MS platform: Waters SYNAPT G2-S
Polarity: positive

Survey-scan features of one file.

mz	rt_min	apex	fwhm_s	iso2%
427.283	6.44	2.2e3	20	-
585.431	6.44	2.2e3	20	-
692.464	6.44	2.0e3	20	-
625.921	6.44	2.0e3	20	-
854.567	6.49	1.2e4	12	-
340.761	6.49	4.1e3	370	-
660.439	6.49	2.2e3	40	-
1140.820	6.49	2.0e3	20	-
770.555	6.54	5.8e3	32	-
468.389	6.54	2.5e3	23	-
627.534	6.59	1.3e4	12	-
339.290	6.59	1.1e4	26	-
838.499	6.65	1.3e4	17	-
549.487	6.65	1.0e4	9	-
293.175	6.65	2.9e3	20	-
739.529	6.75	8.2e3	17	-
369.351	6.82	3.0e3	81	-
728.582	6.88	8.1e3	14	-
121.101	6.88	2.1e3	24	-
226.121	7.03	1.4e4	18	-
777.543	7.03	1.3e4	12	-
880.488	7.03	1.2e4	12	-
478.328	7.03	1.1e4	15	-
838.511	7.03	8.5e3	12	-
503.325	7.03	4.3e3	102	-
887.561	7.08	1.1e4	23	-
645.545	7.08	9.2e3	20	-
361.274	7.13	5.5e3	12	-
95.086	7.18	2.2e3	63	-
85.101	7.18	2.1e3	41	-
133.101	7.18	2.0e3	23	-
872.555	7.23	7.9e3	11	-
312.168	7.23	2.1e3	17	-
371.054	7.31	2.6e3	81	-
175.148	7.31	2.6e3	81	-
226.180	7.31	2.5e3	84	-
293.174	7.31	2.4e3	14	-
280.263	7.31	2.3e3	20	-
907.521	7.36	7.4e3	23	-
582.273	7.36	3.2e3	20	-
501.338	7.36	3.0e3	81	-
604.354	7.36	2.7e3	75	-
455.338	7.36	2.6e3	81	-
343.297	7.36	2.5e3	145	-
420.318	7.36	2.4e3	122	-
470.332	7.36	2.2e3	81	-
569.380	7.36	2.1e3	17	-
339.290	7.41	1.4e4	15	-
640.587	7.41	1.1e4	61	-
365.277	7.41	5.5e3	90	-
804.493	7.41	5.1e3	21	-
621.440	7.41	2.6e3	84	-
465.339	7.41	2.5e3	17	-
673.485	7.41	2.5e3	70	-
230.165	7.41	2.3e3	17	-
660.440	7.41	2.2e3	20	-
475.326	7.41	2.2e3	14	-
497.378	7.41	2.1e3	23	-
609.281	7.46	2.7e3	81	-
892.541	7.56	4.4e3	40	-
811.533	7.61	9.7e3	20	-
319.226	7.66	2.6e3	116	-
425.326	7.66	2.3e3	64	-
355.078	7.71	3.1e3	119	-
114.092	7.71	2.5e3	122	-
151.097	7.71	2.1e3	35	-
135.117	7.71	1.9e3	35	-
431.241	7.79	3.9e3	122	-
309.204	7.79	3.9e3	119	-
789.482	7.79	3.7e3	20	-
317.115	7.79	3.2e3	119	-
557.348	7.79	2.9e3	119	-
273.167	7.79	2.7e3	49	-
645.400	7.79	2.5e3	119	-
566.427	7.79	2.5e3	119	-
590.424	7.79	2.4e3	49	-
558.415	7.79	2.1e3	64	-
240.170	7.79	2.0e3	26	-
149.108	7.84	2.6e3	119	-
580.429	7.84	2.5e3	84	-
560.328	7.84	2.4e3	52	-
474.863	7.84	2.4e3	75	-
582.273	7.84	2.4e3	46	-
778.046	7.84	2.3e3	55	-
74.097	7.84	2.2e3	29	-
139.087	7.84	2.2e3	46	-
341.265	7.84	2.1e3	41	-
477.306	7.84	2.0e3	61	-
640.536	7.84	1.9e3	23	-
415.272	7.89	3.5e3	119	-
194.119	7.89	3.0e3	122	-
144.982	7.89	2.7e3	116	-
200.074	7.89	2.6e3	119	-
277.105	7.89	2.6e3	52	-
266.173	7.89	2.5e3	84	-
475.325	7.89	2.4e3	52	-
667.414	7.89	2.3e3	49	-
365.160	7.89	2.2e3	44	-
293.174	7.89	2.2e3	46	-
114.111	7.89	2.2e3	52	-
